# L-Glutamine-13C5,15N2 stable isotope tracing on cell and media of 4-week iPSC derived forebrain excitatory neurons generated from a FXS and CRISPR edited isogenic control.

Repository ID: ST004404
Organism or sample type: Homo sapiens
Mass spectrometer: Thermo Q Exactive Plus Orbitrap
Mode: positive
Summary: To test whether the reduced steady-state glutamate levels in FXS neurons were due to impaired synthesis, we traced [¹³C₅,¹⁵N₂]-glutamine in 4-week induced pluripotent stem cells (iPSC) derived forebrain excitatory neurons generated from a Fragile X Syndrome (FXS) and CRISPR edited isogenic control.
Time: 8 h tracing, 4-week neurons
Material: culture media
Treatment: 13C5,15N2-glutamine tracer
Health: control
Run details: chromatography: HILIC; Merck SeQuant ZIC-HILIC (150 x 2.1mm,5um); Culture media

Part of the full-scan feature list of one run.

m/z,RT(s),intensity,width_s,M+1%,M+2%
147.118,746,1.2e5,13,-,-
347.069,746,1.1e5,13,-,-
240.050,746,1.1e5,10,-,-
303.203,746,8.2e4,22,-,-
198.128,746,6.7e4,61,-,-
313.108,746,6.2e4,26,-,-
442.023,746,5.6e4,19,-,-
311.269,746,5.2e4,32,-,-
215.158,746,4.8e4,19,-,-
104.071,748,6.6e5,14,-,-
665.129,748,5.7e5,13,32,12
468.182,748,4.5e5,12,28,-
286.056,748,3.5e5,14,-,-
194.045,748,3.1e5,13,-,-
258.061,748,2.6e5,12,-,-
212.055,748,2.0e5,13,-,-
325.088,748,2.0e5,12,-,-
555.147,748,1.8e5,16,-,-
173.129,748,1.8e5,20,-,-
329.101,748,9.7e4,7,-,-
328.090,748,8.7e4,13,-,-
168.066,748,7.2e4,61,-,-
490.151,748,6.5e4,12,-,-
370.145,748,6.0e4,10,-,-
149.082,748,5.7e4,22,-,-
140.038,749,1.3e5,35,-,-
372.152,749,6.8e4,16,-,-
313.176,749,6.4e4,28,-,-
215.094,749,5.9e4,17,-,-
401.050,749,5.6e4,16,-,-
150.091,749,5.4e4,38,-,-
383.218,749,5.1e4,163,-,-
129.102,751,8.3e5,22,8,-
191.103,751,7.6e5,19,9,-
83.061,751,7.1e5,14,-,-
136.107,751,5.4e5,19,-,-
89.098,751,2.8e5,16,-,-
206.139,751,1.7e5,458,-,-
385.073,751,1.4e5,14,-,-
214.099,751,1.1e5,25,-,-
